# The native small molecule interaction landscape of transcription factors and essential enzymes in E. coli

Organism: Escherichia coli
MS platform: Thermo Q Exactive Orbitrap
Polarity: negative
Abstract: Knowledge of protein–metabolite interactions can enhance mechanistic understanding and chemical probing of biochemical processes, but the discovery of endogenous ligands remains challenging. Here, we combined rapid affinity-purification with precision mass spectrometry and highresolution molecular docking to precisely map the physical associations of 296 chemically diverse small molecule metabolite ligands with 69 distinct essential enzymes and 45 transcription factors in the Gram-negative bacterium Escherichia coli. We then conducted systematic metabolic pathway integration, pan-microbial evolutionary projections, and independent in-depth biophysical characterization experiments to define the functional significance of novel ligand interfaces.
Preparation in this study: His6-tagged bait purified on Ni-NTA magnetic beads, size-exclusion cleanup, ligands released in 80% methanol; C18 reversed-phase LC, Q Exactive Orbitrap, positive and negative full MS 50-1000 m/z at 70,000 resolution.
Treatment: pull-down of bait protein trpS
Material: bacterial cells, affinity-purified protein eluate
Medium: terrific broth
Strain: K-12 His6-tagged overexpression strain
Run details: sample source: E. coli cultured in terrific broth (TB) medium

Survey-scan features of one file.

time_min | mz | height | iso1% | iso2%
6.94 | 277.144 | 1.3e5 | - | -
6.94 | 225.185 | 4.5e4 | - | -
6.94 | 166.993 | 3.7e4 | - | -
6.94 | 244.997 | 3.6e4 | - | -
6.94 | 264.820 | 2.7e4 | - | -
6.94 | 299.186 | 2.6e4 | - | -
6.96 | 314.939 | 8.2e4 | - | -
6.96 | 316.935 | 7.5e4 | - | -
6.96 | 212.165 | 5.8e4 | - | -
6.96 | 519.272 | 4.8e4 | - | -
6.96 | 431.228 | 3.7e4 | - | -
6.96 | 169.122 | 3.4e4 | - | -
6.98 | 367.285 | 7.0e4 | - | -
6.98 | 277.181 | 4.6e4 | - | -
6.98 | 385.296 | 4.2e4 | - | -
6.98 | 327.163 | 2.8e4 | - | -
7.00 | 172.060 | 4.3e4 | - | -
7.00 | 441.322 | 3.8e4 | - | -
7.00 | 283.228 | 3.0e4 | - | -
7.00 | 194.988 | 3.0e4 | - | -
7.02 | 355.285 | 1.1e5 | - | -
7.02 | 191.107 | 3.9e4 | - | -
7.04 | 249.149 | 5.8e4 | - | -
7.04 | 243.196 | 3.1e4 | - | -
7.04 | 114.055 | 2.6e4 | - | -
7.06 | 425.327 | 5.5e4 | - | -
7.06 | 343.158 | 4.2e4 | - | -
7.06 | 170.118 | 3.6e4 | - | -
7.06 | 158.045 | 3.5e4 | - | -
7.06 | 165.058 | 3.1e4 | - | -
7.06 | 372.808 | 3.1e4 | - | -
7.06 | 261.819 | 3.1e4 | - | -
7.08 | 260.818 | 4.8e4 | - | -
7.08 | 205.126 | 4.3e4 | - | -
7.08 | 305.124 | 4.2e4 | - | -
7.08 | 149.951 | 3.3e4 | - | -
7.08 | 145.013 | 3.3e4 | - | -
7.08 | 201.039 | 3.1e4 | - | -
7.08 | 123.080 | 2.6e4 | - | -
7.08 | 226.108 | 2.2e4 | - | -
7.10 | 163.075 | 1.2e5 | - | -
7.10 | 115.919 | 8.3e4 | - | -
7.10 | 127.896 | 7.4e4 | - | -
7.10 | 151.057 | 6.1e4 | - | -
7.10 | 225.076 | 3.5e4 | - | -
7.10 | 230.945 | 3.4e4 | - | -
7.10 | 177.091 | 3.3e4 | - | -
7.10 | 403.197 | 3.3e4 | - | -
7.10 | 315.108 | 3.2e4 | - | -
7.10 | 295.227 | 3.0e4 | - | -
7.10 | 145.031 | 2.6e4 | - | -
7.12 | 369.301 | 7.0e4 | - | -
7.12 | 371.316 | 6.6e4 | - | -
7.12 | 283.137 | 5.6e4 | - | -
7.12 | 239.201 | 4.3e4 | - | -
7.12 | 132.922 | 3.1e4 | - | -
7.12 | 373.045 | 3.1e4 | - | -
7.12 | 140.985 | 2.9e4 | - | -
7.12 | 180.066 | 2.6e4 | - | -
7.12 | 297.098 | 2.6e4 | - | -
7.14 | 454.051 | 3.4e4 | - | -
7.16 | 544.966 | 6.3e4 | - | -
7.16 | 156.011 | 3.8e4 | - | -
7.16 | 187.115 | 3.3e4 | - | -
7.16 | 341.124 | 2.8e4 | - | -
7.16 | 211.060 | 2.6e4 | - | -
7.18 | 267.124 | 4.3e4 | - | -
7.18 | 196.097 | 3.5e4 | - | -
7.18 | 319.140 | 3.1e4 | - | -
7.18 | 209.081 | 3.0e4 | - | -
7.18 | 163.087 | 2.8e4 | - | -
7.18 | 470.261 | 2.7e4 | - | -
7.20 | 365.233 | 6.9e4 | - | -
7.20 | 175.115 | 6.1e4 | - | -
7.20 | 219.142 | 4.7e4 | - | -
7.20 | 307.140 | 3.7e4 | - | -
7.20 | 167.033 | 3.5e4 | - | -
7.20 | 357.174 | 3.5e4 | - | -
7.20 | 257.212 | 3.4e4 | - | -
7.20 | 231.050 | 3.1e4 | - | -
7.20 | 227.055 | 2.9e4 | - | -
7.22 | 199.115 | 4.5e4 | - | -
7.22 | 143.914 | 2.8e4 | - | -
7.22 | 214.071 | 2.8e4 | - | -
7.22 | 401.327 | 2.6e4 | - | -
7.24 | 397.078 | 5.6e4 | - | -
7.24 | 317.070 | 4.5e4 | - | -
7.24 | 300.152 | 3.4e4 | - | -
7.24 | 311.186 | 3.3e4 | - | -
7.24 | 389.181 | 3.0e4 | - | -
7.26 | 466.247 | 1.2e5 | - | -
7.26 | 673.419 | 1.2e5 | 38 | -
7.26 | 657.210 | 1.2e5 | - | -
7.26 | 500.199 | 9.9e4 | - | -
7.26 | 349.130 | 9.0e4 | - | -
7.26 | 409.259 | 8.7e4 | - | -
7.26 | 363.078 | 7.9e4 | - | -
7.26 | 245.030 | 6.5e4 | - | -
7.26 | 409.331 | 5.3e4 | - | -
7.26 | 173.099 | 4.9e4 | - | -
7.26 | 256.819 | 3.9e4 | - | -
7.28 | 163.039 | 3.8e4 | - | -
7.28 | 397.186 | 3.0e4 | - | -
7.30 | 303.018 | 4.4e4 | - | -
7.32 | 412.176 | 1.2e5 | - | -
7.32 | 453.285 | 1.1e5 | - | -
7.32 | 175.075 | 9.8e4 | - | -
7.32 | 205.086 | 7.9e4 | - | -
7.32 | 445.186 | 7.7e4 | - | -
7.32 | 214.859 | 6.3e4 | - | -
7.32 | 358.993 | 2.9e4 | - | -
7.34 | 273.883 | 6.3e4 | - | -
7.34 | 197.154 | 3.4e4 | - | -
7.36 | 467.373 | 5.5e4 | - | -
7.38 | 411.093 | 7.7e4 | - | -
7.38 | 138.018 | 3.9e4 | - | -
7.40 | 315.058 | 4.3e4 | - | -
7.40 | 149.951 | 3.7e4 | - | -
7.40 | 191.055 | 3.7e4 | - | -
7.42 | 214.832 | 6.6e4 | - | -
7.42 | 212.834 | 6.5e4 | - | -
7.42 | 229.965 | 5.5e4 | - | -
7.42 | 316.779 | 5.4e4 | - | -
7.42 | 135.080 | 4.4e4 | - | -
7.42 | 241.976 | 4.3e4 | - | -
7.42 | 185.100 | 4.2e4 | - | -
7.42 | 413.217 | 4.2e4 | - | -
7.42 | 441.262 | 3.9e4 | - | -
7.42 | 158.045 | 3.3e4 | - | -
7.44 | 243.018 | 6.4e4 | - | -
7.44 | 343.230 | 4.7e4 | - | -
7.44 | 226.006 | 4.0e4 | - | -
7.44 | 155.946 | 4.0e4 | - | -
7.44 | 232.924 | 4.0e4 | - | -
7.44 | 225.149 | 3.8e4 | - | -
7.44 | 361.277 | 3.2e4 | - | -
7.46 | 335.171 | 9.2e4 | - | -
7.46 | 375.024 | 5.9e4 | - | -
7.46 | 385.186 | 5.0e4 | - | -
7.46 | 285.171 | 3.9e4 | - | -
7.46 | 227.055 | 3.5e4 | - | -
7.48 | 169.016 | 5.3e4 | - | -
7.48 | 132.922 | 3.6e4 | - | -
7.48 | 339.289 | 3.5e4 | - | -
7.48 | 170.995 | 3.4e4 | - | -
7.50 | 132.899 | 1.1e5 | - | -
7.52 | 329.046 | 1.2e5 | - | -
7.52 | 223.133 | 6.7e4 | - | -
7.52 | 337.184 | 5.9e4 | - | -
7.52 | 733.453 | 5.2e4 | - | -
7.52 | 465.101 | 4.6e4 | - | -
7.54 | 399.990 | 1.1e5 | - | -
7.54 | 409.166 | 8.5e4 | - | -
7.54 | 137.891 | 8.0e4 | - | -
7.54 | 468.243 | 7.6e4 | - | -
7.54 | 311.974 | 5.9e4 | - | -
7.54 | 499.149 | 5.8e4 | - | -
7.54 | 365.175 | 5.7e4 | - | -
7.54 | 387.184 | 4.9e4 | - | -
7.54 | 353.160 | 3.9e4 | - | -
7.54 | 284.974 | 3.8e4 | - | -
7.54 | 301.038 | 3.4e4 | - | -
7.56 | 297.279 | 6.7e4 | - | -
7.56 | 181.035 | 5.6e4 | - | -
7.56 | 136.039 | 3.9e4 | - | -
7.58 | 423.260 | 5.7e4 | - | -
7.58 | 219.102 | 5.6e4 | - | -
7.58 | 164.060 | 5.3e4 | - | -
7.58 | 200.173 | 4.2e4 | - | -
7.60 | 459.202 | 1.2e5 | - | -
7.62 | 177.039 | 4.9e4 | - | -
7.62 | 393.213 | 3.5e4 | - | -
7.62 | 373.045 | 3.5e4 | - | -
7.64 | 470.261 | 1.1e5 | 39 | -
7.64 | 319.140 | 4.2e4 | - | -
7.64 | 194.045 | 4.0e4 | - | -
7.64 | 391.251 | 3.6e4 | - | -
7.66 | 182.045 | 4.7e4 | - | -
7.66 | 201.039 | 4.4e4 | - | -
7.66 | 155.946 | 4.1e4 | - | -
7.66 | 223.797 | 4.1e4 | - | -
7.66 | 245.139 | 3.5e4 | - | -
7.68 | 439.125 | 7.6e4 | - | -
7.68 | 163.039 | 3.8e4 | - | -
7.72 | 509.420 | 6.3e4 | - | -
7.72 | 341.180 | 4.9e4 | - | -
7.74 | 138.018 | 3.9e4 | - | -
7.76 | 459.202 | 6.1e4 | - | -
7.76 | 498.256 | 4.6e4 | - | -
7.80 | 165.018 | 1.0e5 | - | -
7.80 | 244.997 | 8.4e4 | - | -
7.80 | 551.176 | 5.7e4 | - | -
7.80 | 417.212 | 5.4e4 | - | -
7.80 | 193.086 | 5.2e4 | - | -
7.80 | 247.173 | 5.0e4 | - | -
7.80 | 181.086 | 4.9e4 | - | -
7.80 | 230.986 | 3.9e4 | - | -
7.80 | 295.118 | 3.5e4 | - | -
7.82 | 353.215 | 1.0e5 | - | -
7.82 | 216.087 | 5.6e4 | - | -
7.82 | 445.260 | 4.5e4 | - | -
7.82 | 153.018 | 3.4e4 | - | -
7.84 | 364.270 | 1.1e5 | - | -
7.84 | 107.024 | 3.9e4 | - | -
7.84 | 183.138 | 3.6e4 | - | -
7.86 | 125.899 | 1.3e5 | - | -
7.86 | 345.246 | 7.0e4 | - | -
7.86 | 224.027 | 5.8e4 | - | -
7.86 | 309.170 | 4.2e4 | - | -
7.86 | 399.238 | 3.9e4 | - | -
7.86 | 137.096 | 3.7e4 | - | -
7.88 | 315.075 | 1.1e5 | - | -
7.88 | 228.087 | 6.3e4 | - | -
7.88 | 261.189 | 5.3e4 | - | -
7.88 | 162.055 | 4.6e4 | - | -
7.90 | 247.009 | 9.1e4 | - | -
7.90 | 219.087 | 6.6e4 | - | -
7.90 | 349.186 | 6.0e4 | - | -
7.90 | 305.124 | 5.8e4 | - | -
7.90 | 247.082 | 5.3e4 | - | -
7.90 | 293.124 | 5.1e4 | - | -
7.90 | 227.055 | 5.1e4 | - | -
7.90 | 149.955 | 4.9e4 | - | -
7.90 | 401.181 | 4.8e4 | - | -
7.90 | 383.171 | 4.7e4 | - | -
7.90 | 230.945 | 4.5e4 | - | -
7.90 | 226.071 | 4.3e4 | - | -
7.90 | 385.223 | 4.2e4 | - | -
7.90 | 363.202 | 4.0e4 | - | -
7.90 | 196.884 | 3.8e4 | - | -
7.90 | 245.139 | 3.6e4 | - | -
7.92 | 317.037 | 7.3e4 | - | -
7.92 | 189.076 | 5.3e4 | - | -
7.92 | 202.071 | 5.3e4 | - | -
7.92 | 265.033 | 4.4e4 | - | -
7.92 | 247.118 | 4.0e4 | - | -
7.92 | 165.054 | 4.0e4 | - | -
7.92 | 173.117 | 3.9e4 | - | -
7.94 | 167.033 | 4.0e4 | - | -
7.94 | 242.220 | 3.8e4 | - | -
7.96 | 174.954 | 5.3e4 | - | -
7.96 | 231.050 | 3.8e4 | - | -
8.00 | 493.426 | 5.0e4 | - | -
8.04 | 389.076 | 6.4e4 | - | -
8.06 | 481.426 | 9.6e4 | - | -
8.06 | 402.006 | 3.6e4 | - | -
8.06 | 163.039 | 3.5e4 | - | -
8.08 | 405.250 | 1.2e5 | - | -
8.08 | 264.160 | 5.2e4 | - | -
8.08 | 177.091 | 4.0e4 | - | -
8.10 | 255.160 | 3.5e4 | - | -
8.14 | 475.178 | 4.9e4 | - | -
8.14 | 140.985 | 4.4e4 | - | -
8.14 | 145.086 | 3.9e4 | - | -
8.16 | 220.146 | 1.0e5 | - | -
8.16 | 551.467 | 7.0e4 | - | -
8.16 | 232.924 | 4.7e4 | - | -
8.18 | 125.899 | 9.4e4 | - | -
8.18 | 311.113 | 5.2e4 | - | -
8.18 | 327.108 | 4.9e4 | - | -
8.18 | 341.288 | 4.8e4 | - | -
8.18 | 272.122 | 4.4e4 | - | -
8.22 | 182.081 | 5.6e4 | - | -
8.22 | 399.238 | 3.9e4 | - | -
8.24 | 373.045 | 1.1e5 | - | -
8.24 | 415.233 | 8.7e4 | - | -
8.26 | 450.222 | 6.0e4 | - | -
8.26 | 201.039 | 5.8e4 | - | -
8.26 | 415.197 | 5.7e4 | - | -
8.26 | 244.119 | 5.5e4 | - | -
8.26 | 261.098 | 5.5e4 | - | -
8.26 | 285.170 | 5.4e4 | - | -
8.26 | 170.118 | 5.4e4 | - | -
8.26 | 407.229 | 5.4e4 | - | -
8.26 | 158.045 | 5.2e4 | - | -
8.26 | 179.070 | 5.0e4 | - | -
8.26 | 443.227 | 5.0e4 | - | -
8.26 | 339.290 | 4.7e4 | - | -
8.28 | 275.204 | 6.7e4 | - | -
8.30 | 353.160 | 7.9e4 | - | -
8.30 | 383.171 | 6.1e4 | - | -
8.30 | 197.117 | 5.8e4 | - | -
8.32 | 392.236 | 1.1e5 | - | -
8.32 | 332.287 | 9.9e4 | - | -
8.32 | 429.212 | 7.3e4 | - | -
8.32 | 151.987 | 6.6e4 | - | -
8.32 | 401.218 | 6.0e4 | - | -
8.32 | 361.186 | 5.6e4 | - | -
8.32 | 281.103 | 5.4e4 | - | -
8.34 | 513.343 | 1.1e5 | - | -
8.34 | 167.037 | 1.0e5 | - | -
8.36 | 355.212 | 5.9e4 | - | -
8.38 | 523.472 | 9.6e4 | - | -
8.40 | 355.340 | 1.2e5 | - | -
8.40 | 151.075 | 8.6e4 | - | -
8.40 | 265.032 | 8.1e4 | - | -
8.40 | 325.165 | 7.3e4 | - | -
8.40 | 341.288 | 6.4e4 | - | -
8.40 | 138.055 | 5.7e4 | - | -
8.42 | 343.303 | 1.2e5 | - | -
8.42 | 141.091 | 7.8e4 | - | -
8.42 | 359.207 | 7.0e4 | - | -
8.42 | 311.223 | 6.5e4 | - | -
8.42 | 339.181 | 6.5e4 | - | -
8.42 | 381.337 | 5.8e4 | - | -
8.42 | 244.997 | 5.4e4 | - | -
8.43 | 371.207 | 6.5e4 | - | -
8.43 | 375.166 | 5.5e4 | - | -
8.45 | 341.251 | 8.3e4 | - | -
8.45 | 746.463 | 8.0e4 | - | -
8.45 | 303.108 | 7.0e4 | - | -
8.45 | 200.055 | 6.8e4 | - | -
8.45 | 243.159 | 6.4e4 | - | -
8.45 | 215.128 | 6.4e4 | - | -
8.45 | 445.260 | 6.3e4 | - | -
8.47 | 203.055 | 8.0e4 | - | -
8.47 | 339.145 | 7.2e4 | - | -
8.51 | 189.076 | 8.0e4 | - | -
8.51 | 355.140 | 7.9e4 | - | -
8.53 | 421.244 | 8.0e4 | - | -
8.55 | 151.039 | 8.7e4 | - | -
8.55 | 274.137 | 8.1e4 | - | -
8.55 | 407.228 | 7.2e4 | - | -
8.57 | 421.281 | 1.0e5 | - | -
8.57 | 371.207 | 8.2e4 | - | -
8.57 | 295.118 | 6.1e4 | - | -
8.59 | 302.985 | 1.1e5 | - | -
8.59 | 401.254 | 1.1e5 | - | -
8.59 | 358.277 | 9.5e4 | - | -
8.59 | 275.149 | 9.2e4 | - | -
8.59 | 556.303 | 8.7e4 | - | -
8.59 | 216.095 | 8.0e4 | - | -
8.59 | 415.197 | 7.4e4 | - | -
8.59 | 226.071 | 6.9e4 | - | -
8.61 | 131.034 | 1.3e5 | - | -
8.61 | 333.155 | 9.2e4 | - | -
8.61 | 303.236 | 9.1e4 | - | -
8.63 | 355.176 | 1.0e5 | - | -
8.63 | 168.019 | 9.6e4 | - | -
8.65 | 265.035 | 1.1e5 | - | -
8.65 | 374.272 | 1.1e5 | - | -
8.65 | 265.263 | 1.1e5 | - | -
8.65 | 297.170 | 7.7e4 | - | -
8.65 | 349.186 | 7.7e4 | - | -
8.65 | 155.946 | 7.6e4 | - | -
8.67 | 399.202 | 1.2e5 | - | -
8.67 | 172.097 | 1.1e5 | - | -
8.67 | 413.217 | 1.0e5 | - | -
8.67 | 359.298 | 9.5e4 | - | -
8.67 | 122.023 | 9.4e4 | - | -
8.67 | 189.076 | 8.7e4 | - | -
8.67 | 718.572 | 8.6e4 | - | -
8.67 | 169.016 | 7.4e4 | - | -
8.67 | 172.060 | 7.0e4 | - | -
8.69 | 477.289 | 9.7e4 | - | -
8.69 | 243.051 | 9.0e4 | - | -
8.73 | 461.258 | 1.1e5 | - | -
8.73 | 525.219 | 1.1e5 | - | -
8.73 | 283.191 | 1.1e5 | - | -
8.73 | 482.303 | 1.1e5 | - | -
8.73 | 261.134 | 1.0e5 | - | -
8.73 | 525.328 | 9.6e4 | - | -
8.73 | 339.290 | 9.4e4 | - | -
8.73 | 216.087 | 9.1e4 | - | -
8.74 | 210.076 | 1.1e5 | - | -
8.74 | 271.155 | 8.2e4 | - | -
8.74 | 339.144 | 7.2e4 | - | -
8.76 | 152.985 | 1.2e5 | - | -
8.76 | 170.995 | 1.0e5 | - | -
8.78 | 387.239 | 1.2e5 | - | -
8.78 | 648.418 | 1.2e5 | - | -
8.78 | 795.570 | 1.1e5 | - | -
8.78 | 467.250 | 1.0e5 | - | -
8.78 | 199.133 | 1.0e5 | - | -
8.78 | 229.144 | 9.4e4 | - | -
8.78 | 198.113 | 8.9e4 | - | -
8.80 | 551.343 | 1.2e5 | - | -
8.80 | 246.106 | 1.1e5 | - | -
8.80 | 392.291 | 1.1e5 | - | -
8.80 | 433.298 | 1.1e5 | - | -
8.80 | 333.273 | 1.1e5 | - | -
8.80 | 544.299 | 8.7e4 | - | -
8.84 | 299.186 | 1.2e5 | - | -
8.86 | 247.118 | 9.5e4 | - | -
8.88 | 389.181 | 9.2e4 | - | -
8.88 | 297.170 | 7.9e4 | - | -
8.90 | 311.150 | 1.2e5 | - | -
8.90 | 257.066 | 1.0e5 | - | -
8.92 | 170.995 | 1.2e5 | - | -
8.92 | 502.231 | 9.6e4 | - | -
8.92 | 243.051 | 9.1e4 | - | -
8.96 | 151.042 | 1.1e5 | - | -
8.98 | 528.247 | 1.2e5 | - | -
8.98 | 118.013 | 1.0e5 | - | -
8.98 | 315.181 | 9.9e4 | - | -
8.98 | 402.006 | 9.4e4 | - | -
8.98 | 401.181 | 9.4e4 | - | -
8.98 | 539.289 | 9.2e4 | - | -
8.98 | 479.287 | 7.9e4 | - | -
9.00 | 339.144 | 1.0e5 | - | -
